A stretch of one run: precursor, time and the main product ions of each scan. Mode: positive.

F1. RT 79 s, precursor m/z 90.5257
|MZ|Abund|
|-----|-----|
|79.018|9999|
|88.023|5375|

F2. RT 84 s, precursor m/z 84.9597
|MZ|Abund|
|-----|-----|
|84.960|9999|
|85.028|1144|
|85.040|1391|
|85.047|909|
|85.060|164|
|85.065|1061|
|85.076|907|

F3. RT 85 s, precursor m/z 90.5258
|MZ|Abund|
|-----|-----|
|79.018|9999|
|88.023|5654|

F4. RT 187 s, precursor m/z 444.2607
|MZ|Abund|
|-----|-----|
|84.082|237|
|88.040|239|
|113.060|7381|
|153.092|264|
|256.174|353|
|270.187|282|
|278.155|224|
|313.174|208|
|314.175|439|
|316.229|298|
|318.212|360|
|339.189|2817|
|340.192|9999|
|399.200|313|

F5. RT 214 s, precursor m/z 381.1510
|MZ|Abund|
|-----|-----|
|113.060|345|
|114.063|61|
|118.998|62|
|241.104|1373|
|279.167|76|
|381.152|9999|

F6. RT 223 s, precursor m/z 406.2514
|MZ|Abund|
|-----|-----|
|113.060|9999|
|114.063|6699|
|115.064|3476|
|116.067|1359|
|168.138|407|
|169.142|500|
|170.144|214|
|256.173|215|
|274.184|245|
|275.186|253|
|276.188|341|

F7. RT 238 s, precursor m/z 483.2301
|MZ|Abund|
|-----|-----|
|87.043|305|
|88.038|221|
|113.058|613|
|212.164|312|
|251.173|3064|
|255.170|272|
|277.152|338|
|321.178|2707|
|359.217|385|
|381.199|9999|
|397.193|274|
|423.209|506|
|483.236|8573|

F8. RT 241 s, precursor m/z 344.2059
|MZ|Abund|
|-----|-----|
|81.070|578|
|87.044|704|
|89.060|4653|
|113.060|5185|
|114.063|776|
|121.101|9872|
|133.086|9999|
|149.096|881|
|151.096|9428|
|153.055|945|
|193.122|1706|
|239.128|6904|
|241.235|1135|
|291.197|759|
|298.080|970|
|299.185|6933|
|314.075|711|
|327.179|4262|

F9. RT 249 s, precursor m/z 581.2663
|MZ|Abund|
|-----|-----|
|88.039|341|
|113.060|1787|
|143.070|130|
|197.041|305|
|212.164|478|
|251.172|269|
|255.170|389|
|277.152|401|
|319.199|630|
|321.178|4084|
|363.226|368|
|381.199|227|
|385.232|229|
|407.215|6030|
|495.231|1113|
|581.267|9999|

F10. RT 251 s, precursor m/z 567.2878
|MZ|Abund|
|-----|-----|
|88.039|378|
|113.060|2208|
|135.080|286|
|212.164|483|
|251.173|251|
|255.170|549|
|277.152|493|
|319.199|603|
|321.178|4248|
|336.178|748|
|339.188|848|
|363.226|435|
|385.232|364|
|394.220|705|
|407.215|7944|
|421.229|357|
|481.251|784|
|567.289|9999|

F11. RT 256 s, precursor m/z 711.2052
|MZ|Abund|
|-----|-----|
|107.049|861|
|135.080|4443|
|154.077|1036|
|173.096|214|
|191.106|246|
|197.942|371|
|209.117|666|
|214.945|355|
|272.965|239|
|274.981|956|
|353.028|317|
|369.023|9999|
|711.206|4248|

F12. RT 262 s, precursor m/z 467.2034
|MZ|Abund|
|-----|-----|
|87.044|401|
|88.039|286|
|113.060|4986|
|212.164|361|
|249.194|271|
|251.173|3148|
|255.170|311|
|277.152|566|
|293.182|304|
|293.218|257|
|319.199|680|
|321.178|3669|
|337.209|1595|
|363.226|373|
|379.220|914|
|381.200|9999|
|407.215|5446|
|423.246|850|

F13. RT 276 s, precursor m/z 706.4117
|MZ|Abund|
|-----|-----|
|88.039|263|
|89.060|238|
|113.060|9999|
|127.075|365|
|133.086|247|
|171.101|213|
|199.096|755|
|225.112|201|
|243.122|275|
|255.170|1470|
|317.207|1745|
|331.175|365|
|385.233|249|
|399.201|3662|

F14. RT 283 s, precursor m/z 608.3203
|MZ|Abund|
|-----|-----|
|88.039|204|
|113.060|9999|
|143.070|251|
|161.063|486|
|205.089|331|
|233.084|4379|
|255.170|1377|
|385.233|742|

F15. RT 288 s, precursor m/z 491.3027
|MZ|Abund|
|-----|-----|
|113.060|9999|
|114.063|5580|
|115.064|2575|
|116.067|762|

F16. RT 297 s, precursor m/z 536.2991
|MZ|Abund|
|-----|-----|
|113.060|9999|
|161.063|5507|
|255.170|1114|
|385.233|376|

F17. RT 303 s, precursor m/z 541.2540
|MZ|Abund|
|-----|-----|
|88.039|192|
|89.042|192|
|113.059|1465|
|161.063|804|
|212.164|346|
|255.170|248|
|277.152|357|
|319.199|561|
|321.178|3320|
|363.225|330|
|385.233|147|
|407.215|5527|
|453.239|160|
|455.218|1352|
|497.264|162|
|541.255|9999|

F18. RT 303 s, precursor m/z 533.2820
|MZ|Abund|
|-----|-----|
|87.044|470|
|135.080|1970|
|136.084|1448|
|143.070|9999|
|144.073|6298|
|145.075|3933|
|146.078|987|
|173.096|2235|
|174.099|2392|
|175.102|943|
|192.110|463|
|209.117|1114|
|210.120|1282|
|211.123|818|
|277.143|462|
|278.146|870|
|279.149|863|
|280.151|563|

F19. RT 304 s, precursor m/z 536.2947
|MZ|Abund|
|-----|-----|
|89.042|1003|
|113.060|9999|
|161.063|8459|
|255.170|1619|
|385.233|509|

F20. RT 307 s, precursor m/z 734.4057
|MZ|Abund|
|-----|-----|
|88.039|207|
|113.060|9999|
|159.065|352|
|255.170|1185|
|359.170|1590|
|385.233|1532|

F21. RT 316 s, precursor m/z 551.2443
|MZ|Abund|
|-----|-----|
|113.060|9999|
|145.032|2575|
|149.009|242|
|193.035|2418|
|255.170|709|

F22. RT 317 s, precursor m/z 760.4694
|MZ|Abund|
|-----|-----|
|88.039|889|
|113.059|9999|
|168.138|244|
|255.170|2666|
|273.180|480|
|385.233|7983|

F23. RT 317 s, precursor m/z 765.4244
|MZ|Abund|
|-----|-----|
|88.039|400|
|113.059|2176|
|212.164|604|
|251.172|1498|
|255.170|452|
|277.152|361|
|319.198|488|
|321.178|4411|
|337.209|1224|
|339.189|432|
|363.225|321|
|381.199|1507|
|385.233|199|
|407.215|5009|
|425.225|258|
|593.352|402|
|679.388|1617|
|765.425|9999|

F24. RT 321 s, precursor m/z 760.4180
|MZ|Abund|
|-----|-----|
|88.039|341|
|113.060|9999|
|167.070|692|
|185.081|207|
|255.170|1376|
|385.185|1603|
|385.233|2788|

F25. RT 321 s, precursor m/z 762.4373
|MZ|Abund|
|-----|-----|
|88.039|202|
|113.060|9999|
|187.096|439|
|255.170|959|
|385.233|1599|
|387.201|2137|

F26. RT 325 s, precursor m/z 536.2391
|MZ|Abund|
|-----|-----|
|87.044|523|
|107.049|321|
|113.060|388|
|119.049|209|
|131.049|735|
|133.065|259|
|135.044|3210|
|135.080|1892|
|143.070|9813|
|145.065|389|
|161.096|241|
|173.096|9999|
|174.099|322|
|191.106|241|
|259.132|217|
|277.143|2440|
|283.109|4116|
|536.232|3208|

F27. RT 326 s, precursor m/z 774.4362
|MZ|Abund|
|-----|-----|
|113.059|9999|
|127.075|263|
|199.096|335|
|255.169|669|
|385.232|1008|
|399.200|1869|

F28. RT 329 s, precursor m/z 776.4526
|MZ|Abund|
|-----|-----|
|113.059|9999|
|201.112|453|
|255.170|647|
|385.233|1654|
|401.216|2441|

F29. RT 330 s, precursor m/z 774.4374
|MZ|Abund|
|-----|-----|
|113.060|9999|
|199.096|330|
|255.170|561|
|385.233|1245|
|399.201|1399|

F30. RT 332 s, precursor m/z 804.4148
|MZ|Abund|
|-----|-----|
|113.060|9999|
|115.075|618|
|133.065|305|
|135.080|803|
|143.070|3239|
|173.096|3745|
|191.106|731|
|209.117|934|
|217.107|308|
|259.132|553|
|277.143|466|
|305.153|399|
|341.175|247|

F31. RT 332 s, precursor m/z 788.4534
|MZ|Abund|
|-----|-----|
|88.039|238|
|95.085|309|
|113.059|9999|
|123.080|568|
|127.075|232|
|151.075|210|
|167.106|734|
|195.101|724|
|255.170|1488|
|385.233|2024|
|413.216|1877|

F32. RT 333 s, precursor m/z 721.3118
|MZ|Abund|
|-----|-----|
|88.039|454|
|113.060|5434|
|212.164|462|
|255.170|540|
|277.152|557|
|319.199|1094|
|321.178|4033|
|363.225|637|
|381.199|308|
|385.232|423|
|405.235|513|
|407.215|9408|
|449.262|362|
|493.252|4265|
|635.275|546|
|721.312|9999|

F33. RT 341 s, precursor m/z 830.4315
|MZ|Abund|
|-----|-----|
|95.085|1416|
|113.060|9999|
|123.080|2561|
|127.075|704|
|133.065|463|
|135.080|715|
|141.091|1498|
|143.070|2556|
|151.075|974|
|173.096|3176|
|191.106|895|
|195.101|379|
|209.117|560|
|225.112|696|
|259.132|748|
|277.143|335|
|305.152|420|
|359.185|330|

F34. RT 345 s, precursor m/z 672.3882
|MZ|Abund|
|-----|-----|
|88.039|283|
|113.059|9999|
|255.170|1182|
|297.151|880|
|385.233|1323|

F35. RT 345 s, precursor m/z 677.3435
|MZ|Abund|
|-----|-----|
|88.039|244|
|113.060|1472|
|212.164|296|
|251.173|166|
|255.170|269|
|277.152|278|
|293.117|1359|
|319.199|473|
|321.178|3264|
|337.145|145|
|363.225|313|
|381.199|241|
|385.233|191|
|407.215|5551|
|591.307|753|
|677.344|9999|

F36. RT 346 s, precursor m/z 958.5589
|MZ|Abund|
|-----|-----|
|88.039|495|
|113.060|9999|
|199.096|290|
|243.122|1029|
|255.170|1631|
|385.233|3689|
|583.322|260|

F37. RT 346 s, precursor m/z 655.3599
|MZ|Abund|
|-----|-----|
|88.039|272|
|113.060|9999|
|114.063|493|
|255.170|1047|
|297.152|761|
|385.233|1339|

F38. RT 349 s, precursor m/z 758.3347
|MZ|Abund|
|-----|-----|
|87.044|229|
|105.033|214|
|113.060|334|
|135.080|453|
|143.070|9999|
|167.085|2553|
|173.096|3964|
|191.106|448|
|195.080|1715|
|209.117|461|
|211.057|3711|
|251.089|3137|
|259.132|1058|
|277.143|2046|
|297.094|888|
|305.153|434|
|495.237|1120|

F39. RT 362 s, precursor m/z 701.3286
|MZ|Abund|
|-----|-----|
|184.073|1108|
|189.088|878|
|535.230|9999|
|701.329|2876|

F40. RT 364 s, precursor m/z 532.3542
|MZ|Abund|
|-----|-----|
|89.060|482|
|143.070|278|
|263.046|1804|
|319.109|3847|
|375.172|9999|
|431.234|4780|
|435.367|479|
|487.297|3337|
|532.355|2699|

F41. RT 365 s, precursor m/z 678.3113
|MZ|Abund|
|-----|-----|
|113.060|348|
|135.080|284|
|143.070|6308|
|161.063|575|
|167.055|386|
|173.096|2345|
|191.106|1510|
|207.083|310|
|217.071|9999|
|247.114|2070|
|259.132|298|
|265.125|288|
|277.143|796|
|305.153|580|
|333.152|385|
|379.172|398|
|569.255|345|
|643.275|467|

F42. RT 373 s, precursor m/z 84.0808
|MZ|Abund|
|-----|-----|
|84.044|9999|
|84.056|1747|
|84.081|6659|
|84.456|363|

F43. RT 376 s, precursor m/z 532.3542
|MZ|Abund|
|-----|-----|
|113.059|1024|
|143.070|1666|
|144.074|953|
|173.096|305|
|174.100|268|
|263.047|1477|
|319.109|3835|
|375.172|9999|
|431.234|3880|
|431.287|256|
|487.297|3411|
|532.354|2478|

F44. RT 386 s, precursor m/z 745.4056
|MZ|Abund|
|-----|-----|
|88.039|114|
|113.060|1565|
|147.047|679|
|184.073|792|
|212.165|372|
|219.174|1750|
|255.170|314|
|277.152|272|
|319.199|484|
|321.178|2890|
|321.214|130|
|363.225|278|
|385.235|146|
|407.215|5424|
|659.368|596|
|677.402|524|
|745.406|9999|

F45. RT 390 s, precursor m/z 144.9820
|MZ|Abund|
|-----|-----|
|100.112|1200|
|103.955|1073|
|121.966|9999|
|144.982|630|

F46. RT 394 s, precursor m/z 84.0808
|MZ|Abund|
|-----|-----|
|84.044|9999|
|84.056|1352|
|84.081|4104|

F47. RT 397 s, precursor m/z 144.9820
|MZ|Abund|
|-----|-----|
|100.112|1343|
|103.955|1132|
|121.966|9999|
|144.982|764|

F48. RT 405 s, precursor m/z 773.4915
|MZ|Abund|
|-----|-----|
|113.060|5649|
|212.164|131|
|251.173|350|
|255.170|126|
|277.151|159|
|319.199|186|
|321.178|867|
|337.209|259|
|363.226|131|
|381.199|399|
|407.215|1944|
|493.251|576|
|687.455|1080|
|773.492|9999|

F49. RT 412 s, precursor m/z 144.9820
|MZ|Abund|
|-----|-----|
|100.112|1187|
|103.956|1257|
|121.966|9999|
|144.982|818|

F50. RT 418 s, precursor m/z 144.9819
|MZ|Abund|
|-----|-----|
|100.112|1553|
|103.956|1256|
|121.966|9999|
|144.982|720|

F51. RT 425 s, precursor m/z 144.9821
|MZ|Abund|
|-----|-----|
|100.112|1589|
|103.956|1154|
|121.966|9999|
|144.982|692|

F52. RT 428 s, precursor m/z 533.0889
|MZ|Abund|
|-----|-----|
|119.085|649|
|139.021|303|
|147.080|1006|
|148.088|363|
|154.078|2252|
|172.919|404|
|181.068|954|
|197.942|9999|
|214.945|1001|
|215.953|7768|
|232.956|609|
|238.969|374|
|272.966|460|
|274.981|3361|
|292.992|414|
|353.029|592|
|455.042|692|
|533.089|6835|

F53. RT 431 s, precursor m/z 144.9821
|MZ|Abund|
|-----|-----|
|100.112|1195|
|103.956|1210|
|121.966|9999|
|144.982|745|

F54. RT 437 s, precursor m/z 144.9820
|MZ|Abund|
|-----|-----|
|100.112|1215|
|103.956|1210|
|121.966|9999|
|144.982|702|

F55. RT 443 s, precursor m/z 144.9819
|MZ|Abund|
|-----|-----|
|100.112|1130|
|103.955|1274|
|121.966|9999|
|144.982|746|

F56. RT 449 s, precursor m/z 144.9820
|MZ|Abund|
|-----|-----|
|100.112|1069|
|103.956|1224|
|121.966|9999|
|144.982|695|

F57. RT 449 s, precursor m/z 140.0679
|MZ|Abund|
|-----|-----|
|97.101|277|
|112.087|192|
|114.089|259|
|116.972|1499|
|140.068|9999|

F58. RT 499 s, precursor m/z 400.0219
|MZ|Abund|
|-----|-----|
|139.906|325|
|154.077|1407|
|155.081|2602|
|198.934|392|
|216.946|677|
|217.949|205|
|275.970|378|
|276.981|760|
|277.985|1500|
|356.031|964|
|371.022|413|
|372.027|9999|
|400.022|6186|

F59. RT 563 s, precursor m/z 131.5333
|MZ|Abund|
|-----|-----|
|86.060|397|
|86.096|646|
|88.004|9999|
|90.977|2055|
|97.010|5595|
|111.020|497|
|115.964|3681|
|116.972|521|
|121.966|2649|

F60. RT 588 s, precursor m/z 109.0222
|MZ|Abund|
|-----|-----|
|77.001|1003|
|86.006|9999|
|88.952|354|
|95.012|871|

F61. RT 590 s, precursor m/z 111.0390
|MZ|Abund|
|-----|-----|
|77.999|462|
|78.999|207|
|79.018|729|
|87.004|4553|
|88.004|9999|
|90.948|547|
|96.009|363|
|97.009|4394|
|99.013|488|
|106.014|208|

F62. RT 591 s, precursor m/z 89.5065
|MZ|Abund|
|-----|-----|
|77.999|976|
|87.004|9999|

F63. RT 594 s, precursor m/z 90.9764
|MZ|Abund|
|-----|-----|
|77.013|260|
|79.018|9999|
|88.004|1023|
|88.023|5170|

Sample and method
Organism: Homo sapiens
Acquired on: Q Exactive
Preparation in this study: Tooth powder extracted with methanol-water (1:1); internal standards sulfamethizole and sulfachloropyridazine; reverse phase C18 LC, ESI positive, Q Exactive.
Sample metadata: extract: methanol-water (1:1); material: tooth powder; method: C18 reverse phase, ESI positive, Q Exactive; clinical group: no disease reported
Title: phase2 1000 teeth
Keywords: Teeth, Stains
